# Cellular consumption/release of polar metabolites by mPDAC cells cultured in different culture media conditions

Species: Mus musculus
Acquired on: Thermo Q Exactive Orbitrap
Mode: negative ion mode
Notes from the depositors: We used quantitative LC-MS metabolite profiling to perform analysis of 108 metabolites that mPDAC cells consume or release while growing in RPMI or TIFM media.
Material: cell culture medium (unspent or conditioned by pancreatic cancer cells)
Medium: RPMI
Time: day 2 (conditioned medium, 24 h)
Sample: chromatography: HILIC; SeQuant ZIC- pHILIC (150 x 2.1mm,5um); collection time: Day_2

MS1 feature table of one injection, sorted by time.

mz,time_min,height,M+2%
224.908,12.75,3.5e4,-
336.861,12.75,3.3e4,-
335.019,12.75,3.2e4,-
159.569,12.75,3.0e4,-
553.814,12.75,2.8e4,-
294.403,12.75,2.2e4,-
210.903,12.75,1.9e4,-
134.037,12.77,1.5e5,-
90.019,12.77,7.9e4,-
456.972,12.77,7.8e4,-
159.508,12.77,6.8e4,-
272.073,12.77,5.1e4,-
302.015,12.77,4.3e4,-
238.893,12.77,4.3e4,-
423.940,12.77,2.9e4,-
865.189,12.77,2.8e4,-
523.371,12.77,2.5e4,-
753.664,12.77,2.4e4,-
436.949,12.77,2.1e4,-
264.923,12.77,2.1e4,-
411.498,12.77,2.1e4,-
300.013,12.77,2.1e4,-
99.418,12.77,2.0e4,-
162.539,12.77,2.0e4,-
224.270,12.77,2.0e4,-
464.063,12.77,1.9e4,-
87.009,12.79,1.7e5,-
118.943,12.79,1.1e5,-
159.511,12.79,5.9e4,-
89.043,12.79,5.8e4,-
638.032,12.79,4.5e4,-
303.013,12.79,3.3e4,-
188.418,12.79,2.6e4,-
178.028,12.79,2.4e4,-
238.903,12.79,2.3e4,-
221.007,12.79,2.3e4,-
185.966,12.79,2.2e4,-
250.849,12.79,2.2e4,-
294.399,12.79,2.2e4,-
256.742,12.79,2.1e4,-
193.542,12.79,2.0e4,-
146.693,12.79,2.0e4,-
166.933,12.79,1.9e4,-
115.004,12.81,4.5e4,-
185.274,12.81,3.7e4,-
423.932,12.81,3.0e4,-
159.452,12.81,2.9e4,-
250.852,12.81,2.6e4,-
152.048,12.81,2.5e4,-
469.732,12.81,2.3e4,-
384.524,12.81,2.1e4,-
301.904,12.81,2.1e4,-
114.020,12.81,2.1e4,-
287.176,12.81,2.0e4,-
360.116,12.81,1.9e4,-
90.019,12.83,8.4e4,-
194.050,12.83,5.7e4,-
195.035,12.83,3.6e4,-
662.405,12.83,3.5e4,-
232.614,12.83,2.2e4,-
506.351,12.83,2.1e4,-
152.924,12.83,2.0e4,-
136.087,12.83,1.9e4,-
144.137,12.83,1.9e4,-
190.995,12.85,1.0e5,-
191.043,12.85,6.1e4,-
197.014,12.85,5.2e4,-
214.065,12.85,3.9e4,-
197.070,12.85,3.1e4,-
138.021,12.85,2.9e4,-
316.035,12.85,1.9e4,-
98.769,12.87,2.0e4,-
211.057,12.89,1.3e5,-
175.026,12.89,4.0e4,-
104.004,12.91,4.0e4,-
464.096,12.91,2.2e4,-
134.866,12.93,2.7e4,-
477.085,12.95,2.2e4,-
227.072,12.97,3.6e4,-
215.067,12.97,2.7e4,-
136.937,12.97,2.5e4,-
160.951,12.97,2.1e4,-
343.014,12.97,1.9e4,-
172.951,12.99,6.2e4,-
383.028,12.99,5.9e4,-
307.047,12.99,4.6e4,-
277.042,12.99,2.4e4,-
132.081,12.99,1.9e4,-
221.156,12.99,1.9e4,-
310.067,13.01,9.2e4,-
306.050,13.01,5.5e4,-
154.089,13.01,2.5e4,-
251.043,13.01,2.5e4,-
118.052,13.01,2.2e4,-
273.025,13.01,2.1e4,-
668.001,13.01,2.1e4,-
171.077,13.03,4.3e4,-
257.927,13.03,2.0e4,-
131.047,13.07,3.9e4,-
154.063,13.07,3.6e4,-
